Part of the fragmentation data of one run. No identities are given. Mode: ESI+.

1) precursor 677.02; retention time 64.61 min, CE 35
strong (>30%): 427.12 452.46 494.75 511.86 519.34 548.27 614.49 659.10
medium (5-30%): 255.31 284.46 290.22 311.30 367.08 393.37 405.52 462.20 471.22 485.02 575.39 592.92 617.06 619.64 630.15 631.27 644.38 646.52 657.71

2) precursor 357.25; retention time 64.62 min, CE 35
strong (>30%): 339.18
medium (5-30%): 321.22
weak (<5%): 245.08

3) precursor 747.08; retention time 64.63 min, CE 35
strong (>30%): 255.26 382.25 393.25 424.78 550.06 566.26 567.32 593.10 599.16 633.28 674.42 701.54 706.50 715.14 718.55 736.60
medium (5-30%): 290.91 385.11

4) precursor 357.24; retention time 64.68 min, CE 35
strong (>30%): 339.22
medium (5-30%): 321.15
weak (<5%): 315.85

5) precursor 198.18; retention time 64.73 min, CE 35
strong (>30%): 68.83 80.91 82.91 94.95 96.88 106.93 120.96 180.10
medium (5-30%): 66.91 70.83 71.91 78.74 84.81 85.96 88.04 92.95 95.88 99.39 100.02 109.10 110.12 110.97 114.03 123.01 123.89 124.91 128.02 135.04 137.67 139.19 142.09 156.03 156.97 163.05 181.03
weak (<5%): 84.04

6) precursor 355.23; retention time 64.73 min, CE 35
strong (>30%): 337.30
medium (5-30%): 313.81 319.33 331.81
weak (<5%): 161.03 210.93 243.16 261.29 267.13 327.29 338.49

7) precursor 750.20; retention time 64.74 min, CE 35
strong (>30%): 260.05 303.43 618.77 619.43 676.32 691.74 723.55 731.97
medium (5-30%): 354.32 397.63 481.42 506.19 587.38 717.18 731.05

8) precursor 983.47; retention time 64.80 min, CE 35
strong (>30%): 303.42 335.46 856.85 965.01
medium (5-30%): 343.41 415.16 419.35 497.01 505.08 607.70 777.20 803.41

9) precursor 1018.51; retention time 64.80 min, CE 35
strong (>30%): 328.30 551.99 838.50 972.67 1000.54
medium (5-30%): 539.72 727.62 999.35 1001.69 1018.83

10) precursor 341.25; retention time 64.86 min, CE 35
strong (>30%): 325.21
weak (<5%): 307.23

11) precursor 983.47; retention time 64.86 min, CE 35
strong (>30%): 309.31 353.06 461.09 641.23 820.63 834.66 882.01 923.25 935.74 981.61
medium (5-30%): 369.66 443.59 479.52 515.41 939.46

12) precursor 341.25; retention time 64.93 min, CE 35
strong (>30%): 325.21
weak (<5%): 307.33

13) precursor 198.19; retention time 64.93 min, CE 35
strong (>30%): 68.92 80.84 82.93 92.87 94.90 96.95 99.86 106.98 110.99 114.02 120.99 127.98 180.07
medium (5-30%): 66.89 70.84 71.85 78.91 84.90 85.94 96.08 109.05 123.03 124.04 124.95 134.97 138.08 138.99 142.02 156.03 156.92 163.13 181.10
weak (<5%): 58.00 81.92 104.84 109.88

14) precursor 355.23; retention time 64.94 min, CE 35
strong (>30%): 337.16
medium (5-30%): 313.73 319.26
weak (<5%): 177.18 184.96 253.15 266.97 296.87 314.45 327.27 331.54

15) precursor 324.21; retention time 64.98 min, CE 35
strong (>30%): 268.10
weak (<5%): 212.09

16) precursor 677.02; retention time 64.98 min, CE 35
strong (>30%): 644.35 645.41 646.29 658.18
medium (5-30%): 217.10 253.21 326.80 363.18 435.75 455.06 457.44 465.12 496.91 514.96 541.36 571.21 574.49 596.33 616.46 622.09 631.22 641.35 647.94 649.27 659.38
weak (<5%): 324.40 335.08 341.16 381.21 403.09 428.12 471.37 491.16 562.52 579.43 635.72

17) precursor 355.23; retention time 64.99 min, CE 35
strong (>30%): 337.22
medium (5-30%): 313.80
weak (<5%): 217.15 281.16 309.10 319.22 327.24 331.64

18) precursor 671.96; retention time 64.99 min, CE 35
strong (>30%): 252.79 419.67 450.93 490.91 509.22 510.38 539.02 556.10 574.14 598.16 611.58 623.83 626.14 630.75 636.04 643.92 653.61
medium (5-30%): 237.12 329.32 342.26 343.21 383.32 397.24 400.19 440.01 466.79 543.24 557.17 565.39 594.79 628.49 641.52

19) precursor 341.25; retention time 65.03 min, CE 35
strong (>30%): 323.20
medium (5-30%): 247.10
weak (<5%): 120.92 135.08 146.92 148.95 245.10 305.26

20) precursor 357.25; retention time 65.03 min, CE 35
strong (>30%): 339.30
medium (5-30%): 321.19
weak (<5%): 245.12 283.02 315.84

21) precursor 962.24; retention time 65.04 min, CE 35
strong (>30%): 503.40 547.24 649.30 781.75 874.63 908.65 944.85
medium (5-30%): 328.49 620.36 699.49 930.09 943.37

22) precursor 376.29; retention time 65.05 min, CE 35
strong (>30%): 272.17 312.95 327.16 341.26 358.29 359.18
medium (5-30%): 119.08 126.60 137.07 173.07 179.35 181.97 183.03 187.16 227.02 236.94 255.08 262.23 267.00 278.00 285.45 288.02 291.00 295.21 299.07 300.17 306.10 307.21 308.41 315.94 317.40 322.92 331.19 334.34 335.18 367.30

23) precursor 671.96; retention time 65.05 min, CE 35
strong (>30%): 297.17 307.38 483.02 491.07 505.40 617.58 653.28 654.02
medium (5-30%): 230.88 256.73 277.35 311.07 326.40 334.32 351.52 355.90 360.47 365.36 381.08 413.35 455.17 458.03 473.27 496.17 516.29 523.55 537.26 563.58 597.27 608.91 618.35 622.20 625.49 627.83 635.17 672.16

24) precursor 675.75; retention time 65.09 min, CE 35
strong (>30%): 643.36 644.39 645.45 657.27 658.35
medium (5-30%): 214.78 364.78 381.15 385.12 396.99 437.91 495.22 594.04 616.07 636.80 642.45 652.46
weak (<5%): 243.84 341.12 377.17 459.43 492.60 498.42 590.22 595.53

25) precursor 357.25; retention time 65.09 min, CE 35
strong (>30%): 339.19
medium (5-30%): 321.23
weak (<5%): 245.25 315.60

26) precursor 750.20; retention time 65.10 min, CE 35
strong (>30%): 562.15 569.38 585.94 587.26 731.53 733.28 735.21
medium (5-30%): 277.11 324.23 493.24 520.22 525.03 532.52 566.22 588.31 608.39 647.42 721.71 723.42

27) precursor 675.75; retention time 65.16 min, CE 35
strong (>30%): 643.48 645.33 657.20 658.50
medium (5-30%): 287.04 413.36 444.87 447.50 485.18 498.26 513.09 522.06 535.34 567.96 601.21 615.28 621.52 629.00 629.95 640.03 644.47 659.29 666.01
weak (<5%): 298.98 497.36 523.46 613.57

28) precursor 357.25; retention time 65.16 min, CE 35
strong (>30%): 339.17
medium (5-30%): 321.08
weak (<5%): 228.75 263.35 269.04 315.73

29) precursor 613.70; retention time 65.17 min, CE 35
strong (>30%): 309.50 387.38 415.20 441.12 450.15 462.25 564.10 568.33 569.47 577.27 595.06 596.18
medium (5-30%): 229.33 307.31 321.75 357.15 395.43 416.37 423.48 425.37 433.40 453.29 457.29 460.55 483.21 484.16 567.24 570.80 578.50 603.13 613.43 614.07

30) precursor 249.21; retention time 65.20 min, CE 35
strong (>30%): 114.88 173.02
medium (5-30%): 100.86 116.87 174.77 231.08
weak (<5%): 132.66 158.94 189.08 207.82 220.76

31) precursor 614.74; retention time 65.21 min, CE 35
strong (>30%): 268.38 315.34 336.44 401.33 415.92 480.18 534.32 557.44 577.45 583.27 587.87 596.96
medium (5-30%): 211.30 221.00 226.80 242.78 244.99 254.08 267.33 307.99 327.34 328.27 331.30 362.92 379.09 410.96 412.48 439.39 464.23 478.95 485.22 518.52 527.28 551.39 578.60 598.39

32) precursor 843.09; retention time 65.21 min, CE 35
strong (>30%): 386.14 496.08 561.61 690.32 782.68 796.09 813.34 824.58
medium (5-30%): 285.00 323.27 438.18 611.64 681.79 721.99

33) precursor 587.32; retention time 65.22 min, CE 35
strong (>30%): 425.31
medium (5-30%): 174.98 198.96 205.01 271.16 309.26 311.18 337.47 351.27 371.23 381.28 402.54 405.14 406.91 436.30 436.99 485.34 518.97 524.99 534.72 550.61 557.81 568.89 569.57
weak (<5%): 172.94 211.26 266.80 283.12 353.16 377.32 415.97 439.37 505.58 524.07 551.31 570.30

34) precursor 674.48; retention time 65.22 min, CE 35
strong (>30%): 594.35 644.33 656.18 657.18
medium (5-30%): 295.03 333.27 347.16 402.26 473.20 526.21 546.85 567.85 576.34 588.11 600.08 611.33 616.13 627.98 642.53 645.57 647.30 655.10
weak (<5%): 232.88 388.67 393.08 404.45 593.12 628.84

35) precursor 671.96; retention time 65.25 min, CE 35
strong (>30%): 326.18 405.20 433.08 436.28 491.81 509.76 555.55 565.40 589.62 595.46 625.09 653.43
medium (5-30%): 276.89 301.05 308.18 311.19 354.89 369.48 383.33 401.00 508.07 524.69 600.30 611.16 627.36 641.33 654.46

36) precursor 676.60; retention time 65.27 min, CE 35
strong (>30%): 413.23 472.14 505.50 578.22 648.48 656.62 658.24 659.21
medium (5-30%): 306.22 316.42 377.22 397.29 488.95 495.78 514.09 518.50 539.20 576.28 588.06 599.59 600.49 629.26 645.40 649.50

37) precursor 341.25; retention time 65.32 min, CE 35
strong (>30%): 325.26
weak (<5%): 247.22 307.13

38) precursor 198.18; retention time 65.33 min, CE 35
strong (>30%): 68.80 80.89 82.85 92.91 94.90 96.99 99.80 106.96 110.84 120.97
medium (5-30%): 66.79 70.97 72.01 78.86 81.79 85.91 90.92 96.08 109.06 114.02 123.03 124.00 125.00 128.05 135.05 138.98 142.15 156.14 156.96 163.10 180.10 180.99
weak (<5%): 84.08 84.99 151.92 154.03

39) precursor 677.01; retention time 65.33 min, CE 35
strong (>30%): 658.36 659.10
medium (5-30%): 249.04 253.03 301.92 302.87 341.22 379.43 398.73 406.35 412.26 495.03 517.14 525.32 560.08 589.03 617.44 618.28 630.04 632.66 639.30 645.52 673.22
weak (<5%): 217.14 259.12 370.94

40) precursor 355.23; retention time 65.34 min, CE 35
strong (>30%): 313.81 337.16
medium (5-30%): 331.66
weak (<5%): 156.96 243.21 261.24 267.08 297.15 309.08 319.26 327.09 337.94

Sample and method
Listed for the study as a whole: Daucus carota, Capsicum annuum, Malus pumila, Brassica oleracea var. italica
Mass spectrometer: LTQ-FT (Thermo Fisher Scientific)
This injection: organism: Cucurbita maxima; tissue: fruit; isolate: KDRI2022_SE62_KP014
Title: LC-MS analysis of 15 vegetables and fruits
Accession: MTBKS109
